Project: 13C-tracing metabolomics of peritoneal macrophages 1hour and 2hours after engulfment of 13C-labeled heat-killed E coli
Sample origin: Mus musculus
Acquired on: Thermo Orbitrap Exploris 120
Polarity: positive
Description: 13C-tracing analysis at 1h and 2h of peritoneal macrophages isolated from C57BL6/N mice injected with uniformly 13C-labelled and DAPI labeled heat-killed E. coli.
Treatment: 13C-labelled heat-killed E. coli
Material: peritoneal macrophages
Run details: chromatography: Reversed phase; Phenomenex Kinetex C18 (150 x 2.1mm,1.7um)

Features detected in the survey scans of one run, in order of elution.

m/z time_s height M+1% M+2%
416.373 222 1.6e5 33 -
141.102 222 1.4e5 - -
422.882 222 1.3e5 - -
316.848 222 1.3e5 - -
726.463 222 1.3e5 - -
764.576 222 1.2e5 - -
490.869 222 9.8e4 - -
702.864 222 9.7e4 - -
792.608 222 9.7e4 72 -
750.562 222 9.3e4 - -
520.811 222 8.1e4 - -
368.425 222 8.0e4 - -
845.530 222 7.3e4 - -
598.827 222 7.2e4 - -
838.560 222 6.1e4 - -
378.900 222 5.8e4 - -
167.118 222 5.6e4 - -
310.913 222 5.3e4 - -
718.539 222 5.3e4 - -
893.530 222 4.9e4 - -
514.797 222 4.8e4 - -
892.527 222 4.7e4 - -
294.939 222 9.8e5 6 -
116.144 222 8.0e5 8 -
176.143 222 7.3e5 10 -
498.901 222 5.6e5 - -
420.885 222 4.5e5 - -
218.920 222 4.4e5 - -
425.215 222 3.7e5 - -
488.873 222 3.1e5 - -
566.889 222 2.9e5 - -
162.907 222 2.8e5 - -
164.143 222 2.7e5 - -
252.876 222 2.2e5 - -
556.860 222 2.0e5 - -
194.118 222 2.0e5 - -
634.876 222 1.9e5 - -
121.966 222 1.9e5 - -
320.864 222 1.8e5 - -
131.082 222 1.8e5 - -
796.524 222 1.7e5 - -
148.112 222 1.7e5 - -
388.851 222 1.6e5 - -
462.852 222 1.6e5 - -
767.541 222 1.5e5 - -
243.942 222 1.4e5 - -
223.180 222 1.4e5 - -
354.895 222 1.4e5 - -
624.848 222 1.3e5 - -
788.521 222 1.2e5 51 -
456.839 222 1.1e5 - -
123.964 222 1.1e5 - -
478.844 222 1.1e5 - -
780.588 222 1.1e5 58 -
721.507 222 1.0e5 - -
692.835 222 9.2e4 - -
546.831 222 9.2e4 - -
298.882 222 8.6e4 - -
412.853 222 7.9e4 - -
242.848 222 7.6e4 - -
529.460 222 7.5e4 - -
541.356 222 7.5e4 - -
107.967 222 6.9e4 - -
206.894 222 6.5e4 - -
82.945 222 6.4e4 - -
750.407 222 6.1e4 - -
558.857 222 5.8e4 - -
751.547 222 5.6e4 - -
666.814 222 5.5e4 - -
404.236 222 5.4e4 - -
214.141 222 5.4e4 - -
192.138 222 5.3e4 - -
230.894 222 5.2e4 - -
770.852 222 5.0e4 - -
446.810 222 4.9e4 - -
812.519 222 4.9e4 - -
794.061 222 4.4e4 - -
746.511 222 4.4e4 - -
876.568 222 4.2e4 - -
352.898 223 4.4e5 - -
136.112 223 3.2e5 - -
793.528 223 2.7e5 51 -
701.410 223 2.4e5 49 -
242.925 223 1.8e5 - -
410.856 223 1.7e5 - -
850.555 223 1.5e5 51 -
790.538 223 1.4e5 45 -
800.557 223 1.3e5 - -
174.128 223 1.3e5 - -
178.159 223 1.3e5 - -
108.081 223 1.1e5 - -
202.159 223 1.1e5 - -
874.555 223 1.0e5 - -
103.956 223 1.0e5 - -
342.869 223 8.8e4 - -
190.159 223 8.7e4 - -
86.097 223 8.6e4 - -
748.527 223 8.5e4 64 -
480.841 223 7.5e4 - -
344.866 223 6.4e4 - -
135.067 223 6.4e4 - -
105.043 223 5.1e4 - -
471.105 223 4.9e4 - -
720.591 223 4.3e4 - -
118.086 223 7.1e5 - -
848.539 223 2.0e5 - -
481.873 223 1.3e5 - -
795.069 223 1.1e5 93 -
722.511 223 8.4e4 - -
84.064 223 8.1e4 - -
770.061 223 7.8e4 117 -
822.541 223 7.7e4 - -
843.515 223 6.2e4 74 -
747.524 223 5.5e4 - -
703.575 223 8.9e5 47 -
756.552 223 8.8e5 45 -
786.602 223 6.4e5 45 21
768.554 223 3.4e5 61 27
725.557 223 3.3e5 42 -
744.591 223 3.0e5 39 -
249.915 223 2.7e5 - -
277.910 223 2.3e5 - -
345.897 223 2.3e5 - -
413.885 223 2.2e5 - -
778.575 223 2.1e5 52 -
770.606 223 1.9e5 46 -
317.903 223 1.8e5 - -
835.667 223 1.6e5 60 -
796.585 223 1.5e5 - -
811.604 223 1.3e5 - -
746.571 223 1.2e5 50 -
824.538 223 1.2e5 - -
750.542 223 1.2e5 - -
335.869 223 1.0e5 - -
772.526 223 1.0e5 - -
797.527 223 9.8e4 - -
724.528 223 9.3e4 56 -
84.510 223 8.2e4 - -
81.619 223 7.9e4 - -
833.651 223 7.2e4 - -
771.574 223 6.8e4 - -
816.589 223 6.6e4 - -
86.729 223 5.6e4 - -
84.398 223 5.1e4 - -
836.616 223 5.0e4 - -
221.201 223 7.3e5 - -
242.165 223 6.9e5 - -
813.685 223 4.4e5 58 24
222.954 223 3.2e5 - -
792.589 223 2.0e5 56 -
811.669 223 1.8e5 63 -
397.325 223 1.6e5 - -
700.528 223 1.2e5 - -
158.096 223 1.1e5 - -
216.149 224 9.0e5 - -
270.196 224 5.5e5 - -
306.895 224 4.0e5 - -
238.907 224 3.6e5 - -
221.994 224 3.1e5 - -
141.959 224 1.1e6 - -
94.546 224 8.4e5 - -
224.989 224 6.9e5 - -
182.962 224 5.9e5 - -
343.787 224 3.0e5 - -
762.593 224 2.2e5 - -
354.932 224 7.1e5 26 -
187.981 224 6.6e5 - -
315.929 224 5.5e5 - -
92.006 224 4.8e5 - -
169.046 224 4.3e5 - -
83.038 224 3.9e5 - -
142.987 224 3.8e5 - -
343.924 224 3.5e5 - -
311.896 224 3.2e5 - -
407.346 224 2.9e5 - -
320.908 224 2.9e5 - -
120.536 224 2.6e5 - -
176.954 224 2.2e5 - -
401.217 224 2.2e5 - -
317.925 224 2.1e5 - -
257.940 224 2.1e5 - -
359.877 224 2.0e5 - -
292.913 224 1.9e5 - -
434.297 224 1.7e5 - -
201.973 224 1.5e5 - -
334.912 224 9.3e5 - -
174.957 224 9.0e5 - -
291.890 224 8.7e5 - -
293.885 224 7.2e5 - -
123.040 224 6.5e5 - -
101.012 224 6.4e5 - -
69.994 224 6.0e5 - -
120.526 224 5.6e5 - -
163.965 224 5.3e5 - -
83.536 224 4.2e5 - -
182.022 224 3.8e5 - -
190.489 224 3.7e5 - -
134.530 224 3.7e5 - -
157.988 224 3.2e5 - -
309.900 224 3.0e5 - -
74.032 224 2.6e5 - -
324.884 224 2.6e5 - -
128.019 224 2.5e5 - -
215.983 224 2.4e5 - -
322.887 224 2.2e5 - -
202.996 224 2.1e5 - -
336.908 224 2.1e5 - -
134.032 224 1.9e5 - -
480.714 224 1.9e5 - -
331.915 224 1.9e5 - -
127.968 224 1.5e5 - -
412.740 224 1.4e5 - -
135.970 224 1.4e5 - -
400.764 225 1.0e6 56 -
114.558 225 7.0e5 - -
101.010 225 5.6e5 - -
401.762 225 4.7e5 39 -
145.981 225 4.7e5 - -
133.031 225 4.4e5 - -
273.917 225 3.7e5 - -
320.887 225 3.7e5 - -
210.013 225 3.3e5 - -
152.047 225 3.2e5 - -
178.982 225 3.1e5 - -
133.975 225 3.0e5 - -
102.553 225 3.0e5 - -
74.531 225 2.9e5 - -
144.989 225 2.6e5 - -
83.039 225 2.4e5 - -
314.944 225 2.0e5 - -
147.952 225 1.8e5 - -
446.736 225 1.7e5 - -
436.805 225 1.4e5 - -
108.518 225 1.0e6 - -
211.011 225 7.7e5 - -
398.762 225 7.0e5 49 -
68.993 225 6.6e5 - -
78.999 225 6.3e5 - -
291.885 225 5.4e5 - -
404.743 225 4.5e5 51 -
208.015 225 3.8e5 - -
104.031 225 3.7e5 - -
131.035 225 3.2e5 - -
176.952 225 3.0e5 - -
79.997 225 2.9e5 - -
206.020 225 2.9e5 - -
482.361 225 2.7e5 - -
169.984 225 2.6e5 - -
88.004 225 2.3e5 - -
296.966 225 2.3e5 - -
271.895 225 2.0e5 - -
304.921 225 1.9e5 - -
158.972 225 1.9e5 - -
119.957 225 1.8e5 - -
213.010 225 1.8e5 - -
421.277 225 1.8e5 - -
352.291 225 1.7e5 - -
121.534 225 1.6e5 - -
168.976 225 1.4e5 - -
84.960 225 1.2e5 - -
113.071 225 1.0e6 - -
407.756 225 9.3e5 - -
271.916 225 9.1e5 - -
185.983 225 8.9e5 15 90
143.997 225 7.5e5 - -
153.993 225 7.2e5 - -
112.967 225 6.6e5 - -
132.032 225 6.5e5 - -
140.962 225 6.1e5 - -
435.306 225 6.0e5 63 -
307.900 225 5.0e5 - -
123.049 225 4.5e5 - -
98.961 225 4.2e5 - -
142.984 225 3.7e5 - -
91.028 225 3.5e5 - -
312.943 225 3.4e5 - -
411.770 225 3.4e5 - -
261.465 225 3.3e5 - -
433.298 225 2.8e5 - -
432.764 225 2.5e5 - -
418.748 225 2.4e5 - -
329.919 225 2.4e5 - -
309.895 225 2.3e5 - -
327.919 225 2.3e5 - -
386.762 225 2.2e5 - -
116.972 225 2.1e5 - -
434.799 225 1.9e5 - -
153.959 225 1.8e5 - -
357.877 225 1.8e5 - -
120.030 225 1.8e5 - -
230.005 225 1.7e5 - -
288.892 225 1.5e5 - -
415.261 225 8.8e5 47 -
419.756 225 7.6e5 54 -
100.011 225 7.5e5 - -
121.023 225 6.8e5 - -
332.911 225 6.1e5 20 -
434.306 225 5.9e5 - -
142.962 225 4.7e5 - -
200.000 225 4.1e5 - -
154.486 225 4.1e5 - -
70.013 225 4.1e5 - -
160.984 225 3.4e5 - -
82.022 225 2.9e5 - -
174.999 225 2.8e5 - -
286.892 225 2.7e5 - -
139.018 225 2.6e5 - -
124.964 225 2.5e5 - -
398.341 225 2.3e5 - -
326.937 225 2.2e5 - -
161.995 225 2.0e5 - -
101.009 225 1.8e5 - -
184.485 226 7.8e5 - -
69.994 226 6.9e5 - -
129.536 226 5.6e5 - -
131.022 226 5.6e5 - -
70.991 226 4.6e5 - -
131.023 226 4.5e5 - -
102.509 226 4.5e5 - -
163.491 226 4.1e5 - -
129.525 226 3.8e5 - -
399.740 226 3.2e5 - -
92.005 226 2.8e5 - -
79.018 226 2.7e5 - -
114.518 226 2.6e5 - -
133.030 226 2.5e5 - -
157.974 226 2.1e5 - -
131.055 226 1.8e5 - -
103.032 226 1.8e5 - -
426.320 226 1.8e5 - -
399.764 226 7.9e5 50 -
305.899 226 7.4e5 - -
119.514 226 5.3e5 - -
420.764 226 5.2e5 - -
196.994 226 4.2e5 - -
154.475 226 3.9e5 - -
91.006 226 3.8e5 - -
313.929 226 3.4e5 - -
478.330 226 2.8e5 - -
102.533 226 2.7e5 - -
92.522 226 2.2e5 - -
155.975 226 2.1e5 - -
246.862 226 1.7e5 - -
105.520 226 1.6e5 - -
318.908 226 1.6e5 - -
183.986 226 9.4e5 - -
139.963 226 8.9e5 - -
155.991 226 8.0e5 - -
343.286 226 7.1e5 - -
403.743 226 7.0e5 62 -
224.012 226 7.0e5 - -
125.964 226 4.8e5 - -
408.258 226 4.7e5 25 -
137.038 226 4.4e5 - -
285.894 226 3.4e5 - -
122.964 226 2.8e5 - -
189.489 226 2.4e5 - -
93.503 226 2.0e5 - -
322.883 226 2.0e5 - -
289.157 226 1.8e5 - -
214.004 226 1.6e5 - -
290.913 226 1.5e5 - -
169.990 226 1.0e5 - -
90.005 227 6.5e5 - -
149.988 227 6.5e5 - -
131.035 227 6.4e5 - -
524.371 227 4.1e5 - -
142.967 227 4.0e5 - -
310.162 227 3.3e5 - -
168.999 227 3.2e5 - -
150.996 227 3.1e5 - -
203.022 227 3.0e5 - -
89.011 227 2.6e5 - -
326.920 227 2.6e5 - -
140.981 227 2.2e5 - -
398.842 227 2.1e5 - -
137.964 227 1.9e5 - -
341.924 227 1.9e5 - -
87.510 227 1.8e5 - -
196.017 227 6.2e5 - -
87.004 227 5.9e5 - -
119.514 227 4.7e5 - -
175.492 227 4.5e5 - -
434.807 227 3.7e5 - -
172.006 227 3.5e5 - -
166.954 227 3.5e5 - -
166.991 227 3.4e5 - -
197.037 227 2.9e5 - -
193.504 227 2.4e5 - -
120.013 227 2.3e5 - -
191.001 227 2.0e5 - -
118.017 227 1.9e5 - -
124.956 227 1.8e5 - -
433.735 227 1.8e5 - -
151.980 227 1.6e5 - -
125.530 227 6.9e5 - -
96.515 227 3.7e5 - -
119.029 227 3.6e5 - -
137.987 227 3.0e5 - -
213.946 227 2.9e5 - -
